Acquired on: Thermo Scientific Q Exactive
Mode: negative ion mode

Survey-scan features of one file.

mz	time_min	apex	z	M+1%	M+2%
148.040	7.21	1.9e5	-	-	-
150.887	7.21	1.9e5	-	-	-
74.962	7.21	9.8e4	-	-	-
94.030	7.21	9.4e4	-	-	-
212.839	7.21	6.5e4	-	-	-
192.030	7.21	6.2e4	-	-	-
232.925	7.21	5.9e4	-	-	-
210.932	7.23	3.7e5	-	-	-
268.801	7.23	2.2e5	-	-	-
152.884	7.23	1.9e5	-	-	-
85.029	7.23	1.8e5	-	-	-
270.798	7.23	1.4e5	-	-	-
266.804	7.23	1.3e5	-	-	-
208.845	7.23	9.6e4	-	-	-
82.030	7.23	7.4e4	-	-	-
165.837	7.23	6.5e4	-	-	-
213.052	7.23	6.1e4	-	-	-
272.795	7.23	4.9e4	-	-	-
76.959	7.23	4.0e4	-	-	-
187.061	7.23	4.0e4	-	-	-
293.029	7.23	3.9e4	-	-	-
246.913	7.23	3.9e4	-	-	-
244.916	7.23	3.6e4	-	-	-
304.872	7.23	3.5e4	-	-	-
129.092	7.26	4.0e5	-	-	-
171.139	7.26	3.7e5	-	-	-
243.082	7.26	3.5e5	-	-	-
219.175	7.26	2.2e5	1	16	-
250.982	7.26	2.0e5	-	-	-
263.063	7.26	1.2e5	-	-	-
209.934	7.26	9.5e4	-	-	-
252.979	7.26	7.5e4	-	-	-
189.861	7.26	6.1e4	-	-	-
286.912	7.26	5.1e4	-	-	-
390.295	7.26	4.4e4	-	-	-
203.046	7.26	3.6e4	-	-	-
121.072	7.26	3.5e4	-	-	-
156.005	7.28	5.7e4	-	-	-
263.115	7.28	3.7e4	-	-	-
74.024	7.31	2.6e5	-	-	-
96.977	7.31	1.2e5	-	-	-
89.043	7.33	1.5e5	-	-	-
121.944	7.33	1.2e5	-	-	-
235.954	7.33	1.2e5	-	-	-
79.939	7.33	7.4e4	-	-	-
96.009	7.33	3.9e4	-	-	-
243.062	7.35	4.0e5	1	10	-
112.052	7.35	3.8e5	-	-	-
119.947	7.35	3.6e5	-	-	-
154.062	7.35	2.9e5	1	9	-
106.041	7.35	2.7e5	-	-	-
306.058	7.35	2.0e5	-	-	-
95.980	7.35	1.9e5	-	-	-
235.072	7.35	1.8e5	-	-	-
389.291	7.35	1.7e5	-	-	-
152.035	7.35	1.1e5	-	-	-
261.067	7.35	8.5e4	-	-	-
159.066	7.35	7.7e4	-	-	-
258.848	7.35	5.6e4	-	-	-
95.010	7.35	5.4e4	-	-	-
250.835	7.35	5.1e4	-	-	-
248.838	7.35	4.6e4	-	-	-
132.921	7.35	4.1e4	-	-	-
165.050	7.35	4.1e4	-	-	-
111.020	7.38	1.6e5	-	-	-
110.025	7.38	6.1e4	-	-	-
182.057	7.38	5.7e4	-	-	-
303.084	7.38	4.4e4	-	-	-
98.061	7.40	1.9e5	-	-	-
321.103	7.40	4.3e4	-	-	-
94.951	7.43	5.7e4	-	-	-
228.026	7.43	3.7e4	-	-	-
246.056	7.45	3.5e5	-	-	-
76.970	7.45	3.0e5	-	-	-
86.000	7.45	1.5e5	-	-	-
302.066	7.45	7.7e4	-	-	-
200.889	7.45	7.3e4	-	-	-
326.111	7.45	6.5e4	-	-	-
256.851	7.45	5.1e4	-	-	-
157.077	7.45	3.6e4	-	-	-
156.001	7.50	1.1e5	-	-	-
238.885	7.50	6.8e4	-	-	-
240.882	7.50	4.3e4	-	-	-
96.985	7.50	3.7e4	-	-	-
198.892	7.52	1.2e5	-	-	-
159.066	7.52	6.3e4	-	-	-
94.951	7.57	5.4e4	-	-	-
95.010	7.60	4.9e4	-	-	-
232.979	7.60	4.4e4	-	-	-
156.965	7.62	7.5e4	-	-	-
95.976	7.62	3.6e4	-	-	-
304.857	7.65	4.2e4	-	-	-
134.036	7.67	9.2e4	-	-	-
176.002	7.67	9.1e4	-	-	-
156.998	7.67	7.9e4	-	-	-
176.984	7.69	1.4e5	-	-	-
97.004	7.72	6.9e4	-	-	-
114.031	7.72	6.0e4	-	-	-
151.061	7.72	5.7e4	-	-	-
214.995	7.72	3.9e4	-	-	-
255.089	7.74	1.6e5	-	-	-
140.964	7.74	1.2e5	-	-	-
435.152	7.74	8.9e4	-	-	-
375.131	7.74	7.6e4	-	-	-
159.066	7.74	5.4e4	-	-	-
145.051	7.77	7.4e4	-	-	-
185.043	7.77	6.9e4	-	-	-
103.073	7.79	9.6e4	-	-	-
182.923	7.79	4.7e4	-	-	-
165.019	7.79	3.7e4	-	-	-
118.952	7.82	4.3e4	-	-	-
134.973	7.82	4.2e4	-	-	-
140.963	7.84	1.4e5	-	-	-
313.098	7.84	5.4e4	-	-	-
222.937	7.87	7.7e4	-	-	-
359.152	7.89	8.2e4	1	25	-
205.098	7.94	3.3e5	1	9	-
180.926	7.94	1.4e5	-	-	-
235.073	7.94	7.7e4	-	-	-
307.112	7.94	6.1e4	-	-	-
145.051	7.96	5.9e4	-	-	-
281.108	7.99	6.0e4	-	-	-
163.082	7.99	5.2e4	-	-	-
101.981	8.01	6.1e4	-	-	-
210.041	8.01	3.9e4	-	-	-
246.898	8.04	9.6e4	-	-	-
262.929	8.04	5.0e4	-	-	-
145.971	8.04	4.3e4	-	-	-
95.010	8.06	4.2e4	-	-	-
334.897	8.08	3.9e4	-	-	-
352.863	8.11	3.6e4	-	-	-
286.891	8.13	5.9e4	-	-	-
218.006	8.16	9.2e4	-	-	-
259.113	8.21	9.5e4	-	-	-
115.007	8.21	6.8e4	-	-	-
206.950	8.23	3.6e4	-	-	-
130.040	8.25	3.5e4	-	-	-
240.085	8.28	2.3e5	-	-	-
298.044	8.28	9.2e4	-	-	-
318.029	8.28	7.1e4	-	-	-
151.061	8.28	5.9e4	-	-	-
344.071	8.28	5.8e4	-	-	-
114.936	8.28	4.3e4	-	-	-
481.178	8.28	4.2e4	-	-	-
368.032	8.28	3.7e4	-	-	-
88.040	8.30	4.0e5	-	-	-
322.077	8.30	2.7e5	-	-	-
303.081	8.30	2.6e5	-	-	-
276.062	8.30	2.2e5	1	11	31
322.089	8.30	1.6e5	1	15	-
219.101	8.30	1.4e5	-	-	-
194.046	8.30	1.4e5	-	-	-
459.196	8.30	1.0e5	-	-	-
244.100	8.30	9.9e4	1	16	-
94.005	8.30	9.5e4	-	-	-
183.005	8.30	9.2e4	-	-	-
382.110	8.30	8.7e4	-	-	-
321.081	8.30	8.2e4	-	-	-
364.124	8.30	8.0e4	-	-	-
445.200	8.30	6.9e4	-	-	-
320.026	8.30	5.7e4	-	-	-
346.050	8.30	5.3e4	-	-	-
99.045	8.30	5.0e4	-	-	-
262.067	8.30	4.9e4	-	-	-
153.103	8.33	5.2e4	-	-	-
302.060	8.33	4.9e4	-	-	-
132.046	8.33	4.5e4	-	-	-
136.863	8.33	4.0e4	-	-	-
112.052	8.35	3.9e5	-	-	-
141.071	8.35	1.7e5	-	-	-
123.989	8.35	7.8e4	-	-	-
127.001	8.37	1.7e5	-	-	-
181.073	8.37	1.5e5	-	-	-
280.957	8.37	4.0e4	-	-	-
218.208	8.42	8.3e4	-	-	-
336.136	8.42	6.7e4	-	-	-
256.996	8.42	5.6e4	-	-	-
220.945	8.42	3.5e4	-	-	-
310.935	8.45	4.3e4	-	-	-
305.018	8.45	3.9e4	-	-	-
188.939	8.47	1.0e5	-	-	-
270.943	8.47	1.0e5	-	-	-
100.986	8.47	4.5e4	-	-	-
240.964	8.47	4.2e4	-	-	-
268.925	8.47	3.5e4	-	-	-
143.991	8.49	1.1e5	-	-	-
139.015	8.49	6.9e4	-	-	-
286.974	8.52	5.8e4	-	-	-
207.945	8.52	3.6e4	-	-	-
152.996	8.54	2.3e5	-	-	-
204.971	8.54	2.2e5	-	-	-
162.960	8.54	2.0e5	-	-	-
228.932	8.54	1.5e5	-	-	-
294.904	8.54	5.7e4	-	-	-
222.915	8.54	4.0e4	-	-	-
204.913	8.54	4.0e4	-	-	-
144.975	8.54	3.7e4	-	-	-
90.971	8.57	8.4e4	-	-	-
117.929	8.59	4.0e4	-	-	-
331.029	8.62	6.2e4	-	-	-
105.989	8.64	3.6e5	-	-	-
225.065	8.64	3.2e5	-	-	-
115.071	8.64	2.1e5	-	-	-
143.071	8.64	2.0e5	-	-	-
140.964	8.64	1.7e5	-	-	-
307.068	8.64	1.2e5	-	-	-
160.062	8.64	8.1e4	-	-	-
283.023	8.64	6.1e4	-	-	-
285.086	8.66	4.2e5	1	15	-
253.033	8.66	1.5e5	-	-	-
191.040	8.66	1.1e5	-	-	-
72.009	8.66	1.1e5	-	-	-
218.093	8.66	8.0e4	-	-	-
161.036	8.66	7.2e4	-	-	-
278.000	8.66	7.0e4	-	-	-
186.104	8.66	6.6e4	-	-	-
100.004	8.66	5.8e4	-	-	-
263.038	8.66	5.3e4	-	-	-
299.071	8.66	4.8e4	-	-	-
239.060	8.66	4.6e4	-	-	-
367.089	8.66	4.2e4	-	-	-
452.118	8.66	3.7e4	-	-	-
116.929	8.69	3.2e5	-	-	-
142.066	8.69	2.8e5	-	-	-
286.067	8.69	2.1e5	-	-	-
204.080	8.69	1.1e5	-	-	-
429.155	8.69	9.3e4	-	-	-
412.126	8.69	8.7e4	-	-	-
232.069	8.69	8.1e4	-	-	-
114.936	8.69	7.0e4	-	-	-
288.060	8.69	6.7e4	-	-	-
130.066	8.69	6.7e4	-	-	-
159.093	8.69	6.4e4	-	-	-
157.077	8.69	5.2e4	-	-	-
98.949	8.69	4.4e4	-	-	-
172.142	8.69	4.2e4	-	-	-
228.205	8.69	3.9e4	-	-	-
451.136	8.69	3.8e4	-	-	-
173.118	8.69	3.5e4	-	-	-
191.034	8.69	3.5e4	-	-	-
116.035	8.71	4.0e5	-	-	-
222.030	8.71	2.6e5	-	-	-
390.144	8.71	2.4e5	1	21	-
140.963	8.71	1.5e5	-	-	-
368.162	8.71	1.5e5	1	22	-
262.049	8.71	1.0e5	-	-	-
145.051	8.71	8.8e4	-	-	-
208.935	8.71	8.8e4	-	-	-
550.149	8.71	5.7e4	-	-	-
219.007	8.71	5.3e4	-	-	-
282.008	8.71	5.0e4	-	-	-
140.035	8.71	4.0e4	-	-	-
196.025	8.71	3.8e4	-	-	-
445.092	8.73	4.2e5	1	23	55
260.060	8.73	3.9e5	1	9	-
119.050	8.73	2.7e5	-	-	-
261.041	8.73	1.9e5	-	-	-
135.971	8.73	1.6e5	-	-	-
280.013	8.73	1.3e5	-	-	-
143.021	8.73	1.3e5	-	-	-
146.061	8.73	1.2e5	-	-	-
306.084	8.73	1.1e5	-	-	-
302.107	8.73	9.1e4	-	-	-
433.136	8.73	8.3e4	-	-	-
224.027	8.73	8.2e4	-	-	-
484.102	8.73	7.2e4	-	-	-
155.071	8.73	6.3e4	-	-	-
338.037	8.73	6.3e4	-	-	-
117.035	8.73	6.2e4	-	-	-
385.071	8.73	5.9e4	-	-	-
379.045	8.73	5.9e4	-	-	-
449.084	8.73	5.8e4	-	-	-
467.111	8.73	4.4e4	-	-	-
407.173	8.73	3.9e4	-	-	-
163.063	8.73	3.8e4	-	-	-
186.056	8.73	3.8e4	-	-	-
367.106	8.73	3.7e4	-	-	-
448.102	8.73	3.7e4	-	-	-
217.105	8.73	3.6e4	-	-	-
404.064	8.73	3.5e4	-	-	-
125.900	8.76	3.0e5	-	-	-
118.066	8.76	3.0e5	1	10	-
134.865	8.76	3.0e5	-	-	-
329.151	8.76	2.9e5	1	22	-
248.054	8.76	2.0e5	-	-	-
72.009	8.76	1.4e5	-	-	-
391.125	8.76	1.1e5	-	-	-
127.897	8.76	9.7e4	-	-	-
158.939	8.76	9.0e4	-	-	-
205.089	8.76	7.8e4	-	-	-
202.029	8.76	7.0e4	-	-	-
344.027	8.76	4.8e4	-	-	-
136.862	8.76	4.7e4	-	-	-
115.921	8.76	4.7e4	-	-	-
427.119	8.76	4.4e4	-	-	-
189.077	8.76	4.3e4	-	-	-
287.071	8.76	3.9e4	-	-	-
226.068	8.76	3.6e4	-	-	-
121.072	8.76	3.5e4	-	-	-
322.061	8.78	2.7e5	1	14	-
146.046	8.78	2.1e5	-	-	-
134.866	8.78	1.8e5	-	-	-
164.095	8.78	1.3e5	-	-	-
136.863	8.78	1.3e5	-	-	-
280.050	8.78	1.2e5	-	-	-
92.975	8.78	6.8e4	-	-	-
457.097	8.78	5.9e4	-	-	-
164.103	8.78	5.3e4	-	-	-
147.031	8.78	4.7e4	-	-	-
385.108	8.78	4.4e4	-	-	-
160.936	8.78	4.1e4	-	-	-
249.049	8.80	3.1e5	-	-	-
125.899	8.80	1.7e5	-	-	-
164.047	8.80	1.7e5	-	-	-
130.051	8.80	1.7e5	-	-	-
328.078	8.80	1.2e5	-	-	-
131.071	8.80	1.1e5	-	-	-
352.039	8.80	6.7e4	-	-	-
197.020	8.80	6.3e4	-	-	-
205.050	8.80	6.1e4	-	-	-
538.193	8.80	5.3e4	-	-	-
105.979	8.80	4.8e4	-	-	-
213.150	8.80	4.5e4	-	-	-
165.019	8.80	4.1e4	-	-	-
343.033	8.80	3.6e4	-	-	-
122.033	8.83	2.1e5	-	-	-
189.070	8.83	9.0e4	-	-	-
114.020	8.83	8.4e4	-	-	-
238.040	8.83	7.6e4	-	-	-
146.989	8.83	7.1e4	-	-	-
327.995	8.83	5.3e4	-	-	-
341.032	8.83	5.2e4	-	-	-
94.925	8.83	4.9e4	-	-	-
262.023	8.83	4.6e4	-	-	-
123.056	8.83	3.5e4	-	-	-
126.905	8.85	4.1e5	-	-	-
233.057	8.85	8.4e4	-	-	-
203.176	8.85	6.6e4	-	-	-
362.054	8.85	5.8e4	-	-	-
200.174	8.85	4.8e4	-	-	-
166.081	8.85	4.5e4	-	-	-
152.047	8.85	3.7e4	-	-	-
141.071	8.87	1.7e5	-	-	-
234.981	8.87	7.1e4	-	-	-
136.017	8.87	3.5e4	-	-	-
137.036	8.90	1.0e5	-	-	-
112.986	8.92	2.8e5	-	-	-
140.964	8.92	1.7e5	-	-	-
310.029	8.92	1.1e5	-	-	-
89.052	8.92	3.5e4	-	-	-
130.060	8.95	1.4e5	-	-	-
260.083	8.95	7.4e4	-	-	-
145.051	8.95	6.8e4	-	-	-
270.943	8.97	6.9e4	-	-	-
299.006	8.97	5.4e4	-	-	-
190.051	8.99	4.0e4	-	-	-
240.964	8.99	3.9e4	-	-	-
165.019	8.99	3.5e4	-	-	-
228.932	9.02	1.0e5	-	-	-
188.939	9.02	8.5e4	-	-	-
110.036	9.02	3.7e4	-	-	-
204.913	9.02	3.5e4	-	-	-
242.078	9.04	2.1e5	-	-	-
111.009	9.04	3.6e4	-	-	-
150.002	9.06	1.2e5	-	-	-
126.020	9.06	4.2e4	-	-	-
164.140	9.09	2.4e5	-	-	-
204.055	9.09	1.7e5	-	-	-
125.036	9.09	6.4e4	-	-	-
207.077	9.09	5.2e4	-	-	-
357.109	9.11	3.3e5	-	-	-
188.046	9.11	2.9e5	-	-	-
253.217	9.11	2.0e5	1	13	-
359.150	9.11	1.3e5	-	-	-
317.140	9.11	1.2e5	-	-	-
199.055	9.11	1.1e5	-	-	-
265.148	9.11	1.1e5	-	-	-
411.107	9.11	1.0e5	-	-	-
279.233	9.11	9.7e4	-	-	-
399.143	9.11	5.3e4	-	-	-
248.024	9.11	5.3e4	-	-	-
94.951	9.11	4.9e4	-	-	-
131.138	9.13	3.8e5	-	-	-
214.070	9.13	3.1e5	-	-	-
272.099	9.13	2.0e5	-	-	-
317.102	9.13	1.7e5	-	-	-
246.028	9.13	1.5e5	-	-	-
293.176	9.13	1.5e5	-	-	-
228.064	9.13	1.4e5	-	-	-
294.094	9.13	1.4e5	-	-	-
448.196	9.13	1.3e5	-	-	-
307.047	9.13	8.6e4	-	-	-
299.138	9.13	7.4e4	-	-	-
450.192	9.13	7.2e4	-	-	-
295.166	9.13	7.1e4	-	-	-
147.946	9.13	6.7e4	-	-	-
228.039	9.13	5.5e4	-	-	-
381.116	9.13	5.1e4	-	-	-
227.075	9.13	4.8e4	-	-	-
252.083	9.16	2.1e5	-	-	-
